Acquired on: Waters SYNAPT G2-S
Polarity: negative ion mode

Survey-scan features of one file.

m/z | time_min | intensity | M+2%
569.271 | 8.75 | 3.5e3 | -
564.232 | 8.75 | 2.2e3 | -
524.277 | 8.75 | 2.0e3 | -
639.222 | 8.75 | 1.9e3 | -
584.282 | 8.75 | 1.8e3 | -
635.278 | 8.75 | 1.2e3 | -
632.221 | 8.75 | 9.0e2 | -
557.262 | 8.75 | 8.6e2 | -
611.318 | 8.75 | 6.6e2 | -
599.227 | 8.75 | 6.6e2 | -
469.705 | 8.75 | 6.1e2 | -
576.326 | 8.75 | 5.9e2 | -
642.175 | 8.75 | 5.0e2 | -
318.138 | 8.75 | 4.8e2 | -
368.795 | 8.75 | 4.2e2 | -
373.169 | 8.75 | 4.1e2 | -
335.222 | 8.77 | 4.4e3 | -
256.846 | 8.77 | 1.8e3 | -
447.310 | 8.77 | 1.5e3 | -
597.302 | 8.77 | 9.8e2 | -
114.934 | 8.77 | 9.8e2 | -
454.262 | 8.77 | 7.7e2 | -
635.269 | 8.77 | 7.3e2 | -
429.190 | 8.77 | 6.8e2 | -
600.227 | 8.77 | 5.8e2 | -
363.180 | 8.79 | 4.0e3 | -
243.196 | 8.79 | 2.2e3 | -
333.206 | 8.79 | 6.9e2 | -
521.267 | 8.79 | 5.2e2 | -
361.148 | 8.79 | 4.6e2 | -
307.157 | 8.82 | 1.7e3 | -
307.116 | 8.82 | 1.1e3 | -
735.201 | 8.82 | 6.5e2 | -
529.259 | 8.82 | 5.4e2 | -
517.314 | 8.83 | 4.4e3 | -
663.273 | 8.83 | 1.5e3 | 21
393.293 | 8.83 | 1.5e3 | -
711.273 | 8.83 | 1.5e3 | -
473.324 | 8.83 | 1.1e3 | -
562.312 | 8.83 | 1.0e3 | -
703.240 | 8.83 | 7.5e2 | -
457.294 | 8.83 | 6.8e2 | -
540.272 | 8.83 | 6.0e2 | -
695.211 | 8.83 | 5.8e2 | -
895.170 | 8.83 | 5.6e2 | -
859.126 | 8.83 | 5.6e2 | -
959.220 | 8.83 | 5.6e2 | -
839.215 | 8.83 | 5.2e2 | -
899.120 | 8.83 | 5.0e2 | -
755.259 | 8.85 | 4.1e3 | 11
823.246 | 8.85 | 3.3e3 | 14
827.189 | 8.85 | 2.7e3 | -
295.158 | 8.85 | 2.5e3 | -
631.345 | 8.85 | 2.0e3 | -
677.244 | 8.85 | 1.8e3 | 44
650.363 | 8.85 | 1.7e3 | -
303.232 | 8.85 | 1.6e3 | -
485.288 | 8.85 | 1.1e3 | -
757.208 | 8.85 | 8.4e2 | -
895.181 | 8.85 | 7.7e2 | -
777.242 | 8.85 | 7.5e2 | -
241.011 | 8.85 | 6.9e2 | -
505.257 | 8.85 | 6.1e2 | -
620.358 | 8.85 | 5.9e2 | -
730.317 | 8.87 | 2.0e3 | -
891.233 | 8.87 | 1.3e3 | -
623.297 | 8.87 | 1.1e3 | -
361.155 | 8.87 | 5.4e2 | -
722.297 | 8.87 | 5.3e2 | -
620.605 | 8.87 | 4.8e2 | -
620.469 | 8.87 | 4.6e2 | -
453.208 | 8.89 | 2.8e3 | -
409.225 | 8.89 | 2.3e3 | -
468.702 | 8.89 | 2.0e3 | -
449.325 | 8.89 | 1.4e3 | -
315.048 | 8.89 | 1.2e3 | -
647.376 | 8.89 | 1.2e3 | -
706.318 | 8.89 | 9.0e2 | -
455.219 | 8.89 | 8.4e2 | -
494.291 | 8.89 | 7.0e2 | -
620.585 | 8.89 | 6.2e2 | -
783.203 | 8.89 | 5.7e2 | -
483.309 | 8.90 | 3.0e3 | -
597.295 | 8.90 | 2.5e3 | -
384.219 | 8.90 | 2.1e3 | -
739.232 | 8.90 | 6.2e2 | -
749.243 | 8.90 | 5.7e2 | -
334.136 | 8.90 | 5.6e2 | -
771.225 | 8.90 | 5.5e2 | -
177.903 | 8.90 | 5.1e2 | -
620.524 | 8.90 | 5.0e2 | -
529.313 | 8.90 | 4.4e2 | -
762.214 | 8.90 | 4.4e2 | -
917.157 | 8.90 | 4.3e2 | -
491.261 | 8.90 | 4.0e2 | -
405.064 | 8.92 | 1.8e3 | -
907.420 | 8.92 | 1.6e3 | -
597.232 | 8.92 | 1.2e3 | -
469.292 | 8.92 | 8.8e2 | -
620.497 | 8.92 | 6.0e2 | -
350.125 | 8.92 | 6.0e2 | -
731.302 | 8.92 | 5.9e2 | -
712.280 | 8.92 | 5.0e2 | -
335.185 | 8.92 | 4.4e2 | -
581.237 | 8.94 | 1.6e3 | -
241.180 | 8.94 | 9.7e2 | -
365.071 | 8.94 | 5.8e2 | -
333.134 | 8.95 | 3.4e3 | -
501.320 | 8.95 | 1.6e3 | -
309.162 | 8.95 | 6.6e2 | -
553.284 | 8.95 | 6.5e2 | -
523.357 | 8.95 | 6.5e2 | -
317.176 | 8.95 | 6.1e2 | -
620.410 | 8.95 | 5.3e2 | -
519.256 | 8.95 | 4.5e2 | -
263.168 | 8.97 | 3.8e3 | -
339.184 | 8.97 | 3.7e3 | -
508.339 | 8.97 | 3.7e3 | -
459.201 | 8.97 | 3.1e3 | -
307.194 | 8.97 | 2.9e3 | -
381.226 | 8.97 | 2.8e3 | -
333.152 | 8.97 | 2.7e3 | -
500.276 | 8.97 | 2.2e3 | -
233.155 | 8.97 | 2.0e3 | -
205.159 | 8.97 | 2.0e3 | -
421.225 | 8.97 | 1.9e3 | -
305.177 | 8.97 | 1.7e3 | -
206.898 | 8.97 | 1.7e3 | -
149.060 | 8.97 | 1.0e3 | -
455.315 | 8.97 | 1.0e3 | -
291.163 | 8.97 | 1.0e3 | -
699.331 | 8.97 | 9.5e2 | -
476.276 | 8.97 | 8.1e2 | -
383.205 | 8.97 | 7.8e2 | -
351.218 | 8.97 | 7.4e2 | -
489.280 | 8.97 | 7.2e2 | -
311.221 | 8.97 | 7.2e2 | -
96.960 | 8.97 | 6.9e2 | -
403.210 | 8.97 | 6.8e2 | -
337.205 | 8.97 | 6.2e2 | -
494.359 | 8.97 | 6.1e2 | -
607.286 | 8.97 | 5.2e2 | -
731.267 | 8.97 | 5.2e2 | -
395.206 | 8.97 | 4.6e2 | -
375.180 | 8.97 | 4.3e2 | -
160.936 | 8.97 | 4.2e2 | -
327.233 | 8.97 | 4.1e2 | -
471.311 | 9.00 | 3.4e3 | -
582.375 | 9.00 | 3.3e3 | -
291.199 | 9.00 | 1.7e3 | -
481.256 | 9.00 | 1.4e3 | -
329.134 | 9.00 | 1.2e3 | -
487.340 | 9.00 | 1.1e3 | -
287.611 | 9.00 | 1.0e3 | -
379.211 | 9.00 | 9.8e2 | -
446.967 | 9.00 | 9.7e2 | -
612.328 | 9.00 | 8.7e2 | -
457.295 | 9.00 | 8.2e2 | -
429.190 | 9.00 | 8.2e2 | -
598.301 | 9.00 | 7.5e2 | -
468.968 | 9.00 | 6.3e2 | -
713.288 | 9.00 | 5.4e2 | -
387.192 | 9.00 | 4.9e2 | -
628.329 | 9.00 | 4.4e2 | -
522.354 | 9.02 | 1.8e3 | -
735.206 | 9.02 | 5.9e2 | -
361.221 | 9.02 | 5.9e2 | -
441.299 | 9.03 | 1.8e3 | -
406.066 | 9.03 | 7.1e2 | -
430.204 | 9.03 | 6.8e2 | -
217.853 | 9.03 | 6.6e2 | -
564.327 | 9.03 | 6.4e2 | -
645.361 | 9.05 | 2.3e3 | -
365.196 | 9.05 | 1.7e3 | -
583.378 | 9.05 | 1.1e3 | -
588.327 | 9.05 | 8.3e2 | -
309.153 | 9.05 | 7.9e2 | -
318.130 | 9.05 | 7.4e2 | -
503.278 | 9.05 | 6.6e2 | -
459.238 | 9.05 | 6.5e2 | -
482.257 | 9.05 | 5.9e2 | -
278.981 | 9.05 | 5.6e2 | -
504.307 | 9.05 | 4.5e2 | -
257.846 | 9.05 | 4.3e2 | -
512.768 | 9.05 | 4.1e2 | -
776.379 | 9.05 | 4.0e2 | -
360.220 | 9.07 | 2.9e3 | -
393.293 | 9.07 | 1.8e3 | -
581.237 | 9.07 | 1.6e3 | -
118.927 | 9.07 | 9.0e2 | -
552.305 | 9.07 | 6.5e2 | -
520.770 | 9.07 | 4.4e2 | -
323.218 | 9.07 | 4.2e2 | -
313.237 | 9.09 | 3.0e3 | -
117.929 | 9.09 | 2.8e3 | -
99.926 | 9.09 | 2.5e3 | -
383.210 | 9.09 | 1.5e3 | -
536.296 | 9.09 | 1.2e3 | -
365.139 | 9.09 | 1.1e3 | -
476.276 | 9.09 | 1.0e3 | -
623.258 | 9.09 | 7.2e2 | -
251.131 | 9.09 | 5.2e2 | -
100.934 | 9.09 | 5.0e2 | -
496.272 | 9.09 | 4.1e2 | -
735.292 | 9.09 | 4.0e2 | -
491.260 | 9.10 | 6.0e2 | -
437.067 | 9.10 | 5.5e2 | -
690.293 | 9.10 | 5.3e2 | -
726.221 | 9.12 | 2.4e3 | -
730.163 | 9.12 | 2.3e3 | -
630.302 | 9.12 | 2.0e3 | -
721.223 | 9.12 | 1.1e3 | -
1159.513 | 9.12 | 1.1e3 | -
199.850 | 9.12 | 8.9e2 | -
281.621 | 9.12 | 8.4e2 | -
1181.501 | 9.12 | 6.8e2 | -
389.196 | 9.12 | 6.4e2 | -
387.217 | 9.12 | 6.0e2 | -
519.776 | 9.12 | 5.9e2 | -
695.188 | 9.12 | 4.7e2 | -
666.196 | 9.12 | 4.6e2 | -
520.780 | 9.12 | 4.6e2 | -
381.172 | 9.12 | 4.1e2 | -
690.172 | 9.14 | 3.6e3 | -
512.297 | 9.14 | 2.3e3 | -
760.236 | 9.14 | 1.1e3 | -
636.312 | 9.14 | 1.0e3 | -
485.324 | 9.14 | 9.4e2 | -
648.203 | 9.14 | 6.6e2 | -
606.191 | 9.14 | 6.4e2 | -
790.098 | 9.14 | 4.5e2 | -
522.317 | 9.14 | 4.4e2 | -
1137.525 | 9.14 | 4.0e2 | -
453.267 | 9.15 | 4.5e3 | -
216.853 | 9.15 | 2.6e3 | -
194.906 | 9.15 | 2.5e3 | -
491.296 | 9.15 | 2.3e3 | -
359.279 | 9.15 | 1.9e3 | -
152.996 | 9.15 | 1.7e3 | -
583.284 | 9.15 | 1.6e3 | -
542.247 | 9.15 | 1.4e3 | -
429.224 | 9.15 | 1.0e3 | -
586.302 | 9.15 | 1.0e3 | -
471.263 | 9.15 | 6.2e2 | -
620.190 | 9.15 | 5.6e2 | -
272.883 | 9.15 | 5.4e2 | -
427.235 | 9.15 | 4.9e2 | -
593.257 | 9.15 | 4.4e2 | -
327.231 | 9.15 | 4.4e2 | -
629.330 | 9.18 | 4.1e3 | -
457.234 | 9.18 | 4.0e3 | -
644.190 | 9.18 | 3.4e3 | 47
603.215 | 9.18 | 2.7e3 | -
391.284 | 9.18 | 2.4e3 | -
599.270 | 9.18 | 2.1e3 | -
583.288 | 9.18 | 1.3e3 | -
552.271 | 9.18 | 1.2e3 | -
515.286 | 9.18 | 1.1e3 | -
625.197 | 9.18 | 8.4e2 | -
547.272 | 9.18 | 7.3e2 | -
693.184 | 9.18 | 5.8e2 | -
627.830 | 9.18 | 4.5e2 | -
437.071 | 9.18 | 4.3e2 | -
530.279 | 9.18 | 4.3e2 | -
377.196 | 9.20 | 3.6e3 | -
566.287 | 9.20 | 2.7e3 | -
706.165 | 9.20 | 1.6e3 | -
532.277 | 9.20 | 1.5e3 | -
635.240 | 9.20 | 1.5e3 | -
525.301 | 9.20 | 1.4e3 | -
666.174 | 9.20 | 1.4e3 | -
702.222 | 9.20 | 1.3e3 | -
293.086 | 9.20 | 1.0e3 | -
257.228 | 9.20 | 8.1e2 | -
824.379 | 9.20 | 7.9e2 | -
554.279 | 9.20 | 4.6e2 | -
505.265 | 9.20 | 4.1e2 | -
585.302 | 9.22 | 2.7e3 | -
531.271 | 9.22 | 2.6e3 | -
433.214 | 9.22 | 8.9e2 | -
269.212 | 9.22 | 7.0e2 | -
309.205 | 9.22 | 4.9e2 | -
726.226 | 9.23 | 3.5e3 | -
576.284 | 9.23 | 1.4e3 | -
509.278 | 9.23 | 1.0e3 | -
1039.576 | 9.23 | 9.5e2 | -
798.154 | 9.23 | 8.6e2 | -
578.285 | 9.25 | 9.3e2 | -
575.258 | 9.25 | 8.0e2 | -
454.222 | 9.25 | 5.1e2 | -
522.260 | 9.27 | 4.2e3 | -
528.270 | 9.27 | 1.1e3 | -
607.195 | 9.27 | 6.2e2 | -
431.315 | 9.27 | 4.9e2 | -
558.280 | 9.27 | 4.6e2 | -
214.859 | 9.27 | 4.1e2 | -
351.319 | 9.29 | 4.2e3 | -
542.286 | 9.29 | 4.2e3 | -
441.314 | 9.29 | 3.5e3 | -
936.622 | 9.29 | 3.0e3 | -
330.949 | 9.29 | 1.6e3 | -
462.290 | 9.29 | 1.4e3 | -
458.241 | 9.29 | 9.5e2 | -
543.285 | 9.29 | 9.3e2 | -
518.286 | 9.29 | 6.9e2 | -
600.269 | 9.29 | 6.1e2 | -
541.255 | 9.29 | 5.6e2 | -
761.214 | 9.29 | 5.5e2 | -
517.256 | 9.29 | 4.5e2 | -
610.312 | 9.30 | 1.9e3 | -
574.186 | 9.30 | 1.5e3 | -
277.216 | 9.30 | 1.5e3 | -
984.543 | 9.30 | 1.3e3 | -
550.291 | 9.30 | 1.0e3 | -
848.378 | 9.30 | 9.8e2 | -
523.246 | 9.30 | 9.1e2 | -
638.178 | 9.32 | 4.2e3 | -
584.227 | 9.32 | 3.5e3 | -
471.310 | 9.32 | 2.8e3 | -
650.308 | 9.32 | 7.3e2 | -
554.286 | 9.32 | 5.4e2 | -
526.153 | 9.32 | 4.1e2 | -
671.211 | 9.34 | 4.0e3 | 14
711.203 | 9.34 | 3.2e3 | 15
557.286 | 9.34 | 2.0e3 | -
794.495 | 9.34 | 1.2e3 | -
315.254 | 9.34 | 1.2e3 | -
515.277 | 9.34 | 1.1e3 | -
489.278 | 9.34 | 8.4e2 | -
670.207 | 9.34 | 7.8e2 | -
343.154 | 9.34 | 6.9e2 | -
309.207 | 9.34 | 6.2e2 | -
261.978 | 9.34 | 4.3e2 | -
522.260 | 9.37 | 4.5e3 | -
818.495 | 9.37 | 2.1e3 | -
449.326 | 9.37 | 1.7e3 | -
277.163 | 9.37 | 7.4e2 | -
626.308 | 9.37 | 7.0e2 | -
707.260 | 9.37 | 6.0e2 | -
1165.557 | 9.37 | 5.7e2 | -
439.281 | 9.37 | 4.7e2 | -
274.884 | 9.37 | 4.5e2 | -
629.242 | 9.37 | 4.3e2 | -
618.279 | 9.38 | 2.4e3 | -
826.245 | 9.38 | 2.3e3 | -
770.498 | 9.38 | 2.3e3 | -
253.217 | 9.38 | 1.8e3 | -
363.253 | 9.38 | 1.7e3 | -
481.144 | 9.38 | 7.8e2 | -
738.253 | 9.40 | 2.2e3 | -
367.212 | 9.40 | 1.7e3 | -
871.456 | 9.40 | 1.5e3 | -
582.301 | 9.40 | 1.2e3 | -
596.296 | 9.40 | 1.2e3 | -
779.190 | 9.40 | 6.4e2 | -
419.100 | 9.40 | 5.3e2 | -
500.208 | 9.40 | 5.2e2 | -
684.308 | 9.40 | 5.2e2 | -
483.254 | 9.40 | 4.6e2 | -
387.217 | 9.40 | 4.5e2 | -
160.936 | 9.40 | 4.0e2 | -
524.297 | 9.42 | 4.4e3 | -
640.282 | 9.42 | 3.3e3 | -
594.279 | 9.42 | 2.6e3 | -
802.245 | 9.42 | 2.4e3 | -
962.497 | 9.42 | 1.5e3 | -
610.314 | 9.42 | 1.4e3 | -
496.962 | 9.42 | 1.2e3 | -
730.313 | 9.42 | 1.2e3 | -
518.965 | 9.42 | 8.6e2 | -
778.246 | 9.42 | 6.8e2 | -
319.193 | 9.42 | 6.1e2 | -
708.267 | 9.42 | 4.7e2 | -
580.305 | 9.42 | 4.5e2 | -
775.246 | 9.42 | 4.3e2 | -
631.382 | 9.43 | 3.0e3 | -
640.278 | 9.43 | 2.6e3 | -
578.358 | 9.43 | 1.4e3 | -
436.250 | 9.43 | 1.2e3 | -
598.920 | 9.43 | 9.5e2 | -
323.167 | 9.43 | 8.6e2 | -
533.286 | 9.43 | 8.1e2 | -
576.269 | 9.43 | 6.7e2 | -
520.282 | 9.43 | 5.5e2 | -
277.702 | 9.43 | 5.1e2 | -
600.200 | 9.45 | 1.3e3 | -
511.301 | 9.45 | 8.6e2 | -
296.616 | 9.45 | 4.7e2 | -
546.281 | 9.47 | 4.1e3 | -
377.108 | 9.47 | 3.4e3 | -
431.242 | 9.47 | 1.5e3 | -
647.318 | 9.47 | 1.3e3 | -
281.620 | 9.47 | 6.6e2 | -
565.329 | 9.47 | 6.1e2 | -
195.906 | 9.47 | 5.3e2 | -
413.158 | 9.47 | 5.2e2 | -
335.142 | 9.47 | 4.8e2 | -
661.339 | 9.47 | 4.1e2 | -
451.084 | 9.49 | 8.7e2 | -
512.267 | 9.49 | 7.9e2 | -
